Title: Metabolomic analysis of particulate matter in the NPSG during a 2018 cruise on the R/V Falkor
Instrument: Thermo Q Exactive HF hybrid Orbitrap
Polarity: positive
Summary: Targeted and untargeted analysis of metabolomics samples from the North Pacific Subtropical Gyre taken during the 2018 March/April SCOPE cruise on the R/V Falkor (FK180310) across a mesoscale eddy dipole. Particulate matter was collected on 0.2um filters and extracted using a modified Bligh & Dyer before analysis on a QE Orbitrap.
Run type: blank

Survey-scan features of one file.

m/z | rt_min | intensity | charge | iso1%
617.821 | 21.13 | 3.8e5 | - | -
820.730 | 21.13 | 3.8e5 | - | -
774.795 | 21.13 | 3.7e5 | - | -
743.794 | 21.13 | 3.6e5 | - | -
516.833 | 21.13 | 3.6e5 | - | -
568.784 | 21.14 | 2.0e6 | - | -
586.783 | 21.14 | 5.7e5 | - | -
736.749 | 21.14 | 4.9e5 | - | -
558.831 | 21.14 | 4.8e5 | - | -
690.812 | 21.14 | 4.3e5 | - | -
664.793 | 21.14 | 4.1e5 | - | -
602.793 | 21.14 | 4.0e5 | - | -
496.832 | 21.14 | 3.3e5 | - | -
396.848 | 21.16 | 5.9e6 | - | -
334.874 | 21.16 | 4.1e6 | 1 | 5
462.820 | 21.16 | 3.9e6 | 1 | 5
542.857 | 21.16 | 2.4e6 | 1 | 8
312.892 | 21.16 | 2.1e6 | - | -
524.821 | 21.16 | 1.4e6 | - | -
94.930 | 21.16 | 1.3e6 | - | -
372.830 | 21.16 | 1.1e6 | - | -
186.918 | 21.16 | 6.0e5 | - | -
374.892 | 21.16 | 5.2e5 | - | -
544.829 | 21.16 | 3.2e5 | - | -
328.866 | 21.16 | 3.1e5 | - | -
250.892 | 21.17 | 1.8e7 | 1 | 3
290.884 | 21.17 | 1.5e7 | 1 | 3
356.856 | 21.17 | 8.5e6 | 1 | 4
502.813 | 21.17 | 2.3e6 | - | -
396.873 | 21.17 | 2.1e6 | - | -
502.838 | 21.17 | 2.1e6 | 1 | 7
480.857 | 21.17 | 2.0e6 | - | -
564.839 | 21.17 | 1.9e6 | - | -
648.821 | 21.17 | 1.7e6 | - | -
586.821 | 21.17 | 1.5e6 | 1 | 10
670.803 | 21.17 | 1.4e6 | - | -
228.910 | 21.17 | 1.2e6 | - | -
816.786 | 21.17 | 1.0e6 | 1 | 16
608.802 | 21.17 | 1.0e6 | - | -
268.902 | 21.17 | 8.9e5 | - | -
330.876 | 21.17 | 8.6e5 | - | -
626.839 | 21.17 | 8.4e5 | - | -
710.822 | 21.17 | 8.2e5 | - | -
584.758 | 21.17 | 5.2e5 | - | -
80.954 | 21.17 | 4.7e5 | - | -
458.875 | 21.17 | 4.3e5 | - | -
518.812 | 21.17 | 3.8e5 | - | -
748.775 | 21.17 | 3.5e5 | - | -
78.956 | 21.19 | 5.2e6 | - | -
266.866 | 21.19 | 2.1e6 | - | -
224.912 | 21.19 | 1.1e6 | - | -
659.812 | 21.19 | 4.8e5 | - | -
518.787 | 21.19 | 4.4e5 | - | -
686.777 | 21.19 | 3.6e5 | - | -
200.894 | 21.20 | 6.7e5 | - | -
95.044 | 21.20 | 4.9e5 | - | -
398.847 | 21.20 | 4.4e5 | - | -
456.813 | 21.20 | 3.1e5 | - | -
358.853 | 21.22 | 5.8e5 | - | -
350.848 | 21.22 | 5.3e5 | - | -
580.813 | 21.22 | 4.4e5 | - | -
94.930 | 21.23 | 1.2e6 | - | -
681.793 | 21.23 | 3.1e5 | - | -
144.927 | 21.25 | 4.4e7 | 1 | 1
184.920 | 21.25 | 7.1e6 | - | -
306.858 | 21.25 | 2.0e6 | - | -
252.890 | 21.25 | 1.3e6 | - | -
412.822 | 21.25 | 1.1e6 | - | -
478.794 | 21.25 | 8.0e5 | - | -
290.909 | 21.25 | 4.0e5 | - | -
434.830 | 21.25 | 3.8e5 | - | -
412.847 | 21.25 | 3.3e5 | - | -
268.864 | 21.25 | 3.2e5 | - | -
480.819 | 21.26 | 9.2e5 | - | -
160.901 | 21.28 | 3.0e6 | - | -
162.899 | 21.29 | 4.6e5 | - | -
146.926 | 21.32 | 3.3e6 | - | -
374.855 | 21.34 | 1.3e6 | 1 | 13
242.910 | 21.34 | 9.3e5 | 1 | 14
202.918 | 21.34 | 8.5e5 | - | -
414.847 | 21.34 | 7.0e5 | - | -
308.882 | 21.35 | 1.3e6 | - | -
530.814 | 21.35 | 9.1e5 | - | -
146.980 | 21.35 | 5.7e5 | - | -
424.851 | 21.35 | 5.6e5 | 1 | 32
94.930 | 21.37 | 1.0e6 | - | -
546.790 | 21.37 | 5.8e5 | - | -
692.747 | 21.37 | 3.3e5 | - | -
121.973 | 21.38 | 4.6e5 | - | -
164.067 | 21.42 | 1.3e6 | 1 | 13
124.004 | 21.42 | 3.7e5 | - | -
118.086 | 21.44 | 6.5e5 | - | -
62.061 | 21.45 | 1.5e6 | - | -
61.040 | 21.47 | 7.3e5 | - | -
123.081 | 21.47 | 3.3e5 | - | -
162.929 | 21.48 | 1.1e6 | - | -
82.014 | 21.48 | 9.7e5 | - | -
96.958 | 21.48 | 6.1e5 | - | -
122.097 | 21.48 | 5.9e5 | - | -
252.917 | 21.48 | 4.1e5 | - | -
